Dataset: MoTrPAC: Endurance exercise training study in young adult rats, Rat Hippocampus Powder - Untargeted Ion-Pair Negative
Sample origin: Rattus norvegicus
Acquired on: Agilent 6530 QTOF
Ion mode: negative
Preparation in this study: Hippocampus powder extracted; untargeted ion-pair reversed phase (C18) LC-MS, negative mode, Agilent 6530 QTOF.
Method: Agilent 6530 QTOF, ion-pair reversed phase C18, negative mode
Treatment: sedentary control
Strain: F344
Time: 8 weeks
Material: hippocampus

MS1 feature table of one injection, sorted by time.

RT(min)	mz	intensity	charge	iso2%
13.51	691.037	2.9e3	-	-
13.51	725.039	2.8e3	-	-
13.51	619.024	2.5e3	1	66
13.51	859.042	2.4e3	-	-
13.51	710.044	1.9e3	-	-
13.51	911.054	1.9e3	-	-
13.51	794.041	1.9e3	-	-
13.51	569.024	1.7e3	-	-
13.51	919.059	1.7e3	-	-
13.51	702.035	1.7e3	-	-
13.51	664.037	1.6e3	-	-
13.51	808.057	1.6e3	-	-
13.51	736.048	1.6e3	-	-
13.51	790.046	1.6e3	-	-
13.51	573.024	1.4e3	-	-
13.51	959.049	1.3e3	-	-
13.52	707.038	2.9e3	-	-
13.52	819.051	2.7e3	-	-
13.52	681.030	2.5e3	-	-
13.52	877.052	2.0e3	-	-
13.52	887.057	1.9e3	-	-
13.52	613.024	1.9e3	-	-
13.52	591.031	1.8e3	-	-
13.52	585.025	1.8e3	-	-
13.52	676.041	1.6e3	-	-
13.52	668.041	1.3e3	-	-
13.52	561.032	1.2e3	-	-
13.54	697.035	3.4e3	-	-
13.54	765.042	3.2e3	-	-
13.54	739.043	3.0e3	-	-
13.54	721.036	2.9e3	-	-
13.54	785.048	2.8e3	-	-
13.54	803.048	2.8e3	-	-
13.54	837.046	2.6e3	-	-
13.54	661.040	2.5e3	-	-
13.54	847.050	2.4e3	-	-
13.54	831.052	2.4e3	-	-
13.54	889.060	2.0e3	1	-
13.54	750.049	1.8e3	-	-
13.54	734.048	1.8e3	-	-
13.54	907.065	1.8e3	-	-
13.54	706.048	1.7e3	-	-
13.54	828.050	1.6e3	-	-
13.54	748.040	1.6e3	-	-
13.54	816.056	1.6e3	-	-
13.54	686.040	1.4e3	-	-
13.54	555.012	1.3e3	-	-
13.54	876.055	1.3e3	-	-
13.54	880.068	1.2e3	-	-
13.54	922.070	1.2e3	-	-
13.56	729.040	3.5e3	-	-
13.56	719.036	3.0e3	-	-
13.56	773.046	2.9e3	-	-
13.56	813.048	2.7e3	-	-
13.56	833.055	2.5e3	-	-
13.56	885.058	2.4e3	-	-
13.56	637.022	2.3e3	-	-
13.56	867.055	2.1e3	-	-
13.56	593.023	2.0e3	-	-
13.56	812.048	1.9e3	-	-
13.56	780.037	1.9e3	-	-
13.56	879.051	1.9e3	1	95
13.56	897.050	1.8e3	-	-
13.56	704.038	1.6e3	-	-
13.57	787.047	4.0e3	1	-
13.57	761.046	2.9e3	1	-
13.57	797.052	2.8e3	-	-
13.57	839.048	2.7e3	-	-
13.57	795.045	2.7e3	-	-
13.57	617.087	2.6e3	1	-
13.57	801.043	2.6e3	-	-
13.57	825.048	2.5e3	-	-
13.57	820.058	1.8e3	-	-
13.57	692.051	1.5e3	-	-
13.57	915.069	1.4e3	1	-
13.57	652.031	1.4e3	-	-
13.57	888.061	1.4e3	-	-
13.57	910.065	1.3e3	-	-
13.59	751.037	4.0e3	-	-
13.59	510.130	3.9e3	-	-
13.59	747.041	3.6e3	-	-
13.59	532.111	3.4e3	-	-
13.59	817.051	2.8e3	-	-
13.59	673.035	2.7e3	-	-
13.59	869.061	2.7e3	-	-
13.59	702.057	2.6e3	-	-
13.59	699.033	2.5e3	-	-
13.59	835.050	2.5e3	-	-
13.59	659.034	2.4e3	-	-
13.59	851.059	2.2e3	-	-
13.59	696.040	2.2e3	-	-
13.59	863.059	2.0e3	1	-
13.59	625.026	1.9e3	-	-
13.59	766.043	1.9e3	-	-
13.59	872.038	1.8e3	-	-
13.59	918.066	1.2e3	-	-
13.59	939.071	1.2e3	-	-
13.61	715.038	4.0e3	-	-
13.61	777.044	3.3e3	-	-
13.61	733.037	3.2e3	-	-
13.61	709.035	2.7e3	1	-
13.61	693.040	2.7e3	1	-
13.61	749.043	2.7e3	-	-
13.61	679.031	2.6e3	-	-
13.61	853.058	2.4e3	-	-
13.61	849.058	2.3e3	-	-
13.61	667.031	2.2e3	-	-
13.61	871.060	2.1e3	-	-
13.61	649.021	2.0e3	-	-
13.61	848.058	1.7e3	-	-
13.61	712.040	1.7e3	-	-
13.61	646.030	1.4e3	-	-
13.61	945.071	1.2e3	-	-
13.62	791.044	3.2e3	-	-
13.62	745.038	3.2e3	-	-
13.62	789.046	3.1e3	-	-
13.62	823.053	2.9e3	-	-
13.62	793.053	2.9e3	-	-
13.62	755.044	2.7e3	1	-
13.62	709.040	2.6e3	1	-
13.62	873.053	2.2e3	1	88
13.62	708.048	1.9e3	-	-
13.62	798.052	1.9e3	-	-
13.62	718.044	1.8e3	-	-
13.62	796.054	1.7e3	-	-
13.62	720.042	1.7e3	-	-
13.62	579.022	1.6e3	-	-
13.62	700.046	1.6e3	-	-
13.62	876.076	1.3e3	-	-
13.62	935.068	1.3e3	-	-
13.62	902.072	1.3e3	-	-
13.64	445.200	4.5e3	1	-
13.64	428.277	3.9e3	1	-
13.64	775.048	3.1e3	-	-
13.64	422.327	3.0e3	-	-
13.64	737.039	3.0e3	-	-
13.64	801.052	2.9e3	-	-
13.64	839.061	2.3e3	-	-
13.64	663.036	2.3e3	-	-
13.64	758.047	2.1e3	-	-
13.64	861.061	2.0e3	1	-
13.64	661.023	1.9e3	-	-
13.64	844.054	1.8e3	-	-
13.64	870.063	1.8e3	-	-
13.64	425.302	1.7e3	-	-
13.64	905.063	1.7e3	-	-
13.64	754.048	1.7e3	-	-
13.64	597.028	1.6e3	-	-
13.64	822.060	1.6e3	-	-
13.64	714.035	1.6e3	-	-
13.64	684.038	1.5e3	-	-
13.66	799.050	3.1e3	-	-
13.66	759.040	3.1e3	-	-
13.66	807.047	3.1e3	-	-
13.66	779.047	3.1e3	-	-
13.66	711.037	3.0e3	-	-
13.66	687.023	2.8e3	-	-
13.66	769.040	2.7e3	1	-
13.66	837.056	2.4e3	-	-
13.66	657.027	2.4e3	1	-
13.66	845.053	2.2e3	-	-
13.66	627.024	2.1e3	-	-
13.66	893.064	1.8e3	-	-
13.66	702.045	1.8e3	-	-
13.66	732.041	1.8e3	-	-
13.66	611.018	1.8e3	-	-
13.66	854.055	1.7e3	-	-
13.66	752.054	1.7e3	-	-
13.66	591.014	1.4e3	-	-
13.66	621.031	1.4e3	-	-
13.66	430.292	1.2e3	-	-
13.67	805.046	2.9e3	-	-
13.67	815.047	2.9e3	-	-
13.67	763.038	2.8e3	1	-
13.67	359.184	2.8e3	-	-
13.67	825.056	2.5e3	-	-
13.67	231.944	2.4e3	-	-
13.67	748.054	1.8e3	-	-
13.67	796.048	1.8e3	-	-
13.67	856.059	1.6e3	-	-
13.67	792.056	1.4e3	-	-
13.67	688.035	1.4e3	-	-
13.67	908.075	1.3e3	-	-
13.67	672.037	1.3e3	-	-
13.69	277.181	5.6e3	1	-
13.69	362.160	5.3e3	-	-
13.69	811.051	3.6e3	-	-
13.69	815.059	2.6e3	-	-
13.69	843.052	2.4e3	-	-
13.69	605.013	2.0e3	-	-
13.69	802.056	1.9e3	-	-
13.69	744.051	1.8e3	-	-
13.69	742.046	1.8e3	-	-
13.69	836.055	1.7e3	-	-
13.69	381.167	1.4e3	-	-
13.69	444.162	1.4e3	-	-
13.69	937.054	1.3e3	-	-
13.69	904.079	1.3e3	-	-
13.69	888.070	1.2e3	-	-
13.69	900.068	1.2e3	-	-
